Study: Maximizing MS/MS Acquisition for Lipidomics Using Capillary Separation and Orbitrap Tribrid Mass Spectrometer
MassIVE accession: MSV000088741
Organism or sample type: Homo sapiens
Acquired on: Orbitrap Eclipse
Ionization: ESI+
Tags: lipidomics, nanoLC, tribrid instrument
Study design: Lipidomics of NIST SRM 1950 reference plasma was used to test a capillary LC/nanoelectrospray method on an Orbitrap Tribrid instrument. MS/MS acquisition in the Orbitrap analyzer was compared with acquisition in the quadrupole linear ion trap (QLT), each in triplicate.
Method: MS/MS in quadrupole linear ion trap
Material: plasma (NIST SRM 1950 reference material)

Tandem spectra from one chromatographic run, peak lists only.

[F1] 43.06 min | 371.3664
129.008	100
358.730	91
111.079	74
286.005	66
91.012	54
101.010	54
73.030	49
147.099	47
130.144	40
71.081	31
356.043	28
112.010	28
56.989	25
148.092	23
284.876	22
267.187	22
102.110	19
356.863	19
73.996	18
149.981	18
92.035	15
149.043	15
95.091	14
285.244	14
302.023	14
109.075	14
277.224	13
151.058	12
60.020	10
249.127	10
72.042	9
54.922	9
83.084	8
269.014	8
295.037	8
137.105	8

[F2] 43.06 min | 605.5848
299.292	100
346.280	96
570.537	93
95.074	34
97.009	32
123.126	30
80.955	24
135.130	19
109.117	19
265.139	16
67.036	15
264.234	14
69.011	14
111.066	13
570.982	11
149.115	10
137.094	9
85.063	8
570.098	7
267.281	7
455.223	7
563.836	6
96.069	6
263.207	5
120.941	5
249.072	5
346.728	5
215.982	5
515.046	5
569.657	5
202.116	5
426.375	4
89.031	4
493.435	4
165.169	4
471.756	4

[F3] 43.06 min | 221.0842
148.995	100
91.003	26
73.051	26
75.004	12
93.101	11
209.007	11
121.092	7
56.998	6
177.037	6
95.112	5
109.071	5
107.097	5
69.038	5
135.037	4
205.176	4
139.110	4
122.944	4
55.022	4
80.976	4
92.002	3
208.039	3
88.899	3
163.011	3
181.155	3
167.129	3
97.098	3
111.083	2
98.917	2
62.905	2
195.070	2
74.002	2
83.010	2
161.063	2

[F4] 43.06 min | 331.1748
99.014	100
271.055	28
228.944	20
54.927	14
91.048	11
81.078	10
108.077	10
71.085	10
148.941	10
56.978	10
95.067	7
175.149	6
257.076	5
97.043	5
69.078	5
73.039	5
135.055	5
88.969	4
223.881	4
109.024	4
117.026	4
86.944	4
161.099	4
176.834	4
85.108	4
82.978	4
313.067	4
100.962	4
201.103	3
70.009	3
163.058	3
147.108	3
289.217	3
93.081	3
137.036	3
204.998	3

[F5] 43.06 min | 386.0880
357.807	100
226.091	56
225.052	43
240.128	23
222.074	21
300.063	21
239.027	18
221.097	17
73.026	14
296.020	13
149.099	13
91.022	12
74.054	11
166.999	11
219.011	9
228.025	9
227.017	8
245.085	6
168.013	6
262.905	6
149.943	6
99.014	6
356.730	4
327.079	4
299.096	4
314.313	4
162.988	3
368.335	3
282.272	3
161.029	2
91.970	2
295.104	2
313.887	2

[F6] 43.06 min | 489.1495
105.048	100
123.038	61
419.155	52
411.117	52
418.797	45
74.052	41
90.984	27
149.020	27
166.989	24
429.069	19
358.823	19
306.367	18
95.097	17
401.103	16
211.139	16
426.472	16
433.207	16
327.124	14
241.065	13
377.257	13
471.439	13
180.150	12
219.022	11
132.989	11
403.198	10
443.477	10
72.959	10
364.412	9
421.013	9
334.168	8
400.772	8
352.005	8
120.079	8
195.088	8
485.470	8
84.947	8

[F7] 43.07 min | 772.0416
239.084	100
224.975	92
298.944	73
295.060	60
221.109	52
148.972	32
166.983	29
464.830	27
368.943	25
313.217	23
369.338	22
184.065	18
711.725	15
506.917	14
548.941	12
574.693	11
226.908	11
280.988	11
464.524	10
534.122	10
483.839	9
575.812	9
521.691	9
120.892	7
422.900	7
223.092	7
602.054	7
73.084	7
397.090	7
511.811	7
244.853	7
712.137	7
255.039	7
380.775	7
490.043	7
587.769	6

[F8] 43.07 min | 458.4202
308.322	100
127.089	93
181.032	48
199.117	44
87.979	31
203.024	30
185.023	28
102.064	25
74.105	22
152.977	20
215.979	18
89.067	16
56.930	15
165.023	14
120.920	12
441.378	11
359.021	10
109.072	10
387.205	10
202.249	9
357.298	9
311.258	9
143.051	8
110.853	7
119.026	7
171.010	7
429.727	7
315.017	7
308.765	7
255.962	7
322.287	7
421.995	6
69.006	6
82.891	6
154.960	6
273.168	6

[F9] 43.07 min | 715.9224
510.957	100
426.851	84
384.812	79
578.926	69
468.911	68
606.119	53
356.781	40
483.808	35
542.961	34
441.838	34
399.749	27
515.034	24
400.826	19
591.890	18
425.859	15
514.695	14
564.811	14
467.738	14
563.953	13
521.876	12
398.812	11
515.615	10
472.784	10
440.683	7
536.893	7
565.131	7
523.911	7
396.790	6
496.087	6
510.025	6
479.972	6
442.766	6
526.960	6
372.679	5
511.848	5
482.884	5

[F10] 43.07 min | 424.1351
98.972	100
353.896	38
353.411	23
381.722	12
89.076	10
352.297	9
354.329	9
406.145	9
351.932	8
355.982	7
109.022	7
56.914	7
102.041	6
147.947	5
392.171	5
146.963	5
84.976	5
100.857	4
240.920	4
381.338	4
231.182	3
357.825	3
142.011	3
392.989	3
291.192	3
58.942	3
397.928	3
320.958	3
376.817	3
114.066	3
173.984	2
255.763	2
371.150	2
104.911	2
282.333	2
142.964	2

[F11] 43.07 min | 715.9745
428.863	100
512.851	93
386.778	90
608.042	53
516.916	52
581.001	52
470.894	46
401.797	40
544.979	40
358.814	33
470.560	29
484.812	29
523.838	27
400.802	26
538.728	25
552.980	24
469.860	24
485.892	24
551.871	23
385.891	22
443.702	21
427.904	21
517.743	19
356.734	19
593.883	19
426.778	18
399.705	18
384.903	16
566.726	16
511.071	15
594.877	15
509.896	15
357.094	13
658.029	13
524.953	13
525.875	12

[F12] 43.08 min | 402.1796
99.115	100
296.140	95
226.062	87
225.062	82
240.152	66
239.076	58
222.051	56
99.942	41
221.100	37
300.115	37
149.059	33
171.046	26
295.129	23
314.159	22
228.071	21
226.927	20
91.051	19
167.058	19
149.989	16
168.012	14
185.112	13
157.061	13
129.026	12
72.979	12
299.236	10
312.925	6
73.920	5
298.808	5
315.214	5
240.805	5
166.147	5
92.089	5
95.040	4
270.328	4
314.697	4
56.966	3

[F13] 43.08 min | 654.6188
369.367	100
512.949	41
554.943	39
470.874	34
527.884	33
402.664	19
555.303	16
135.076	14
401.755	14
81.007	13
486.315	13
71.030	12
428.962	12
146.957	12
586.884	11
401.047	10
149.063	9
66.891	9
85.105	8
342.285	8
175.103	8
83.119	8
329.173	7
530.602	7
124.119	7
525.168	6
581.314	6
200.926	6
95.069	6
485.865	6
241.063	5
121.009	5
203.133	5
444.067	5
559.845	5
513.671	5

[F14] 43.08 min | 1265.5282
161.172	100
356.710	99
659.108	90
147.053	90
699.070	60
743.113	59
426.836	50
572.805	49
613.127	46
561.091	44
674.993	41
586.797	39
597.102	38
123.002	37
594.951	36
598.973	35
639.226	35
175.020	34
502.670	32
491.709	32
682.113	31
480.821	30
468.738	30
104.962	28
133.002	28
807.534	28
671.565	27
595.986	27
1022.800	26
504.999	26
467.210	26
593.030	25
520.905	25
119.132	24
629.443	24
489.935	24

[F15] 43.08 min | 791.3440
184.048	100
315.361	46
314.246	21
775.371	15
651.522	5
521.589	5
733.437	5
264.266	4
534.000	3
774.775	3
448.526	3
575.465	2
547.771	2
160.815	2
142.026	2
125.024	2
102.000	2
645.547	2
587.609	2

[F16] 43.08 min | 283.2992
142.058	100
88.110	37
54.904	12
56.991	2

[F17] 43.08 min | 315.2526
140.097	100
203.081	92
216.031	91
121.046	88
204.026	87
57.014	86
139.135	81
227.162	74
91.011	67
102.089	53
122.059	51
186.027	46
70.920	42
260.280	41
80.982	40
99.076	38
85.032	34
123.089	33
149.102	32
149.950	32
228.097	28
159.150	27
176.043	27
169.967	27
107.013	26
270.109	25
92.985	25
72.038	24
82.999	24
74.046	23
244.158	22
259.883	20
175.151	20
92.098	19
96.974	19
111.144	19

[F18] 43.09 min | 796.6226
183.999	100
524.538	38
523.678	29
184.996	19
552.546	15
496.456	13
548.761	9
95.051	8
495.478	6
81.033	6
551.617	5
738.712	5
185.948	5
375.756	5
592.495	4
111.128	4
538.336	4
566.602	4
69.045	4
605.149	4
737.579	4
85.119	4
239.182	4
543.800	4
551.295	3
761.600	3
732.079	3
509.447	3
441.240	3
673.580	3
523.250	3
579.230	3
498.082	3
109.056	3
439.460	3
499.102	3

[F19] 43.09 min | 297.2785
227.071	100
224.956	43
54.929	33
57.043	31
91.050	28
73.096	27
81.071	21
229.122	20
283.018	19
226.136	16
69.016	12
83.065	12
97.061	12
75.008	10
121.159	10
71.094	9
281.205	7
93.038	7
133.085	7
199.183	6
255.046	6
227.985	6
109.130	6
135.054	5
223.103	5
74.054	5
110.996	5
279.096	5
230.829	4
107.098	4
66.920	4
251.129	4
153.187	3
181.075	3
139.081	3
43.028	3

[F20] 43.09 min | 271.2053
142.131	100
229.039	85
87.982	47
56.916	45
94.980	36
129.949	33
68.978	32
54.997	29
147.027	28
82.967	28
80.931	27
253.156	26
121.033	24
70.968	24
109.111	23
169.091	22
97.097	21
155.134	20
148.886	19
99.114	19
189.147	17
225.239	17
135.104	16
252.770	15
101.096	15
105.073	15
158.997	14
84.968	14
119.026	13
92.974	13
215.156	13
131.108	11
133.031	9
66.906	9
210.916	9
173.036	8

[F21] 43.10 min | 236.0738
219.097	100
140.936	57
180.075	44
56.965	44
95.030	43
104.088	22
57.970	16
56.021	12
77.071	11
179.063	9
133.150	9
102.026	8
105.041	7
58.969	5
208.029	5
218.188	5
123.005	5
170.852	5
135.157	4
150.887	4
73.891	4
174.938	3
159.042	3
194.013	3
80.985	3
190.942	3
190.173	3
54.905	3
154.124	3
220.005	2
87.089	2
199.983	2
69.055	2
178.069	2

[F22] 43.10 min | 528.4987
102.053	100
184.081	4
104.027	4
402.730	4
283.273	3
100.111	3
133.071	2
486.853	2
374.803	2

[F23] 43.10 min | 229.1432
100.084	100
68.978	15
88.120	10
54.942	8
115.115	7
150.974	4
105.049	4
95.056	4
73.001	3
108.011	3
142.135	2
97.113	2
147.079	2

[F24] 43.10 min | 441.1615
99.016	100
352.104	42
356.675	25
158.939	12
381.373	10
370.743	9
370.298	4
181.035	4
398.988	4
122.994	4
82.999	3
354.827	3
153.134	3
56.920	3
385.047	3
109.114	3
81.017	3
119.025	3
315.265	2
170.904	2
265.322	2
85.006	2
285.170	2
341.046	2

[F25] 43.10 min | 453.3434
435.176	100
435.488	64
210.079	32
209.063	32
336.216	29
70.964	16
123.020	15
95.103	12
417.373	11
343.413	10
369.084	9
137.092	9
109.111	9
57.026	8
357.371	8
239.019	7
228.169	6
409.120	6
207.100	6
178.960	5
444.448	5
327.238	5
302.274	5
99.952	5
193.225	5
245.122	5
351.241	5
138.953	5
85.088	4
162.205	4
326.289	4
355.730	4
243.227	4
436.391	4
74.084	4
418.050	4

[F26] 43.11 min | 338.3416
100.030	100
56.958	87
210.113	67
165.058	60
249.128	50
209.092	38
69.095	37
83.067	36
182.045	35
112.031	28
221.122	27
213.074	27
109.125	26
323.081	26
199.148	22
111.056	22
322.048	21
54.978	21
148.999	20
123.104	18
83.974	18
86.063	18
267.298	17
85.036	16
137.120	16
82.057	15
109.967	15
305.281	14
127.968	14
277.237	13
102.002	13
147.034	13
280.082	13
203.213	13
204.167	13
88.070	12

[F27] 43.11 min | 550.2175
384.754	100
426.889	67
468.839	45
356.718	35
510.924	25
239.982	11
241.145	8
238.924	6
383.725	6
223.057	6
372.109	5
225.054	4
242.024	4
300.041	3
497.280	3
222.151	3
300.931	3
425.967	3
221.066	3
398.692	3
371.120	2
296.177	2
226.839	2
149.029	2
355.409	2
149.984	2
226.034	2
227.182	2

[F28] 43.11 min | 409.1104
229.052	100
271.014	76
349.148	7
123.058	4
356.738	4
230.883	4
211.043	3
82.970	3
333.041	3
110.846	3
391.041	2
95.007	2
71.011	2
56.972	2

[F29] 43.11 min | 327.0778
239.067	100
221.050	87
225.021	41
98.940	25
233.818	14
232.961	13
252.033	11
56.970	8
230.070	7
91.040	5
95.078	5
154.076	4
243.084	4
80.910	4
84.984	4
153.029	4
166.944	4
138.819	3
88.936	3
253.024	3
68.920	3
228.999	3
89.992	3
173.086	3
58.017	3
74.044	3
171.117	3
71.064	3
234.205	3
125.157	2
176.845	2
201.009	2
241.188	2
258.198	2
175.950	2

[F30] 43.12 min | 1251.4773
620.982	100
538.921	34
496.828	31
511.710	28
597.147	25
356.792	20
514.953	18
276.989	17
526.084	16
384.831	16
454.856	16
955.240	16
369.297	15
510.817	14
699.042	14
586.933	13
490.774	13
574.949	12
425.697	12
780.732	11
460.757	11
1009.423	11
657.255	10
1213.859	10
621.647	10
537.808	10
1052.285	10
554.914	10
619.793	10
478.961	10
620.305	9
644.204	9
599.069	9
489.010	9
637.093	9
638.956	9

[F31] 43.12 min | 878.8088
579.524	100
578.612	95
605.681	74
184.095	48
577.479	43
604.475	40
603.582	26
622.422	10
95.047	10
81.025	8
596.641	8
604.967	8
74.028	7
266.271	7
86.095	7
85.022	7
83.050	6
149.981	6
598.534	6
580.336	5
299.250	5
578.021	5
576.521	5
581.388	5
96.037	4
305.843	4
104.995	4
135.049	4
413.195	4
751.612	4
165.121	4
121.080	4
607.616	4
606.724	4
285.302	4
122.042	4

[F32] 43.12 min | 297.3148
227.020	100
225.054	47
54.931	46
72.998	28
81.075	27
56.917	26
68.965	23
91.064	21
228.979	21
97.108	20
283.018	15
71.006	15
226.038	14
281.107	12
111.101	12
92.982	12
92.068	9
95.060	8
139.080	8
133.125	8
121.136	8
279.266	7
107.031	7
109.082	6
241.066	6
125.098	6
85.100	6
149.075	5
67.011	5
227.841	5
78.944	5
74.966	5
181.000	4
237.216	4
123.136	4
159.014	4

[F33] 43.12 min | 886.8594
264.235	100
262.195	55
586.490	29
589.525	21
612.517	19
587.452	16
601.282	14
95.100	13
601.606	11
612.830	10
109.126	9
589.214	9
74.012	9
868.884	8
86.037	8
525.051	7
614.682	7
869.241	7
599.589	6
669.718	6
606.513	6
599.150	6
121.111	5
591.532	5
739.939	5
164.997	5
201.015	4
97.110	4
268.041	4
575.462	4
356.974	4
559.408	4
286.199	4
123.078	3
453.985	3
584.535	3

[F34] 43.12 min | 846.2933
239.226	100
225.057	95
298.984	75
221.054	70
166.971	38
549.523	36
149.084	36
238.837	33
369.332	28
286.148	25
575.674	24
573.270	21
575.218	20
294.955	18
601.565	17
499.734	15
356.929	15
91.011	15
339.419	14
430.907	14
227.201	13
285.123	12
312.851	12
513.372	11
593.071	11
355.028	11
184.901	11
740.039	10
757.762	10
299.325	10
162.984	10
573.591	10
71.029	10
776.047	9
295.288	9
726.489	9

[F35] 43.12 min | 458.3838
127.152	100
308.353	74
203.196	62
88.095	35
153.078	31
181.054	23
199.216	22
74.048	11
308.758	10
139.055	10
123.101	9
89.115	8
102.138	7
227.802	7
209.136	7
299.152	7
133.124	7
357.883	7
393.744	7
217.227	6
345.909	5
258.246	5
426.402	5
385.091	5
202.798	5
396.202	5
308.030	5
307.203	5
82.962	5
233.279	5
357.011	5
347.129	5
80.964	4
202.114	4
95.056	4
251.189	4

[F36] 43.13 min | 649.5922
361.315	100
550.005	82
81.040	71
507.883	33
631.574	30
522.897	27
548.866	24
373.169	23
465.679	22
264.303	22
149.083	22
123.089	20
111.127	19
83.093	19
177.172	19
150.889	19
265.308	18
273.273	17
95.028	17
341.169	17
93.031	16
219.218	16
249.070	15
355.200	15
333.247	15
556.207	14
107.023	14
441.909	13
524.604	13
189.033	12
135.146	12
324.859	11
335.167	11
582.039	11
293.302	10
415.108	10

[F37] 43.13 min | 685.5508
570.588	100
360.052	20
430.122	14
358.983	10
571.034	10
354.903	9
428.987	7
379.060	7
298.932	6
553.818	6
356.056	6
207.113	5
284.778	5
239.960	4
83.110	4
285.941	4
343.098	3
123.080	3
535.439	3
449.092	3
184.059	3
372.078	3
265.194	3
284.045	3
538.529	2
534.389	2
84.958	2
625.240	2
477.584	2
148.996	2
445.837	2
145.085	2
572.161	2
580.695	2
296.125	2

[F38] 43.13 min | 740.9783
535.931	100
740.984	82
617.812	82
409.873	67
493.842	61
424.876	59
184.164	59
508.788	55
522.794	45
618.144	40
699.009	38
509.092	34
466.732	34
425.802	28
575.908	22
185.043	22
653.337	20
183.838	20
451.889	17
397.705	15
466.357	15
588.819	14
385.371	13
451.538	13
382.085	12
438.937	12
299.238	12
409.023	12
381.659	12
523.301	12
539.736	12
577.761	11
574.653	11
402.412	11
722.841	11
628.764	10

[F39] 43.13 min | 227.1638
54.949	100
83.007	44
73.038	18
100.089	4
209.122	4
56.952	3

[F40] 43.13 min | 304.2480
69.007	100
112.988	59
98.920	44
215.023	28
88.051	23
54.909	20
199.121	16
73.011	14
99.919	12
117.009	12
71.033	12
287.302	10
74.109	10
81.074	9
268.898	8
94.950	8
269.225	7
110.844	7
164.983	7
258.005	7
201.177	6
225.246	6
140.863	6
59.034	6
216.019	6
286.219	6
202.203	6
56.892	6
260.291	6
123.992	5
44.903	5
244.156	5
204.006	5
169.974	4
109.118	4
90.025	4
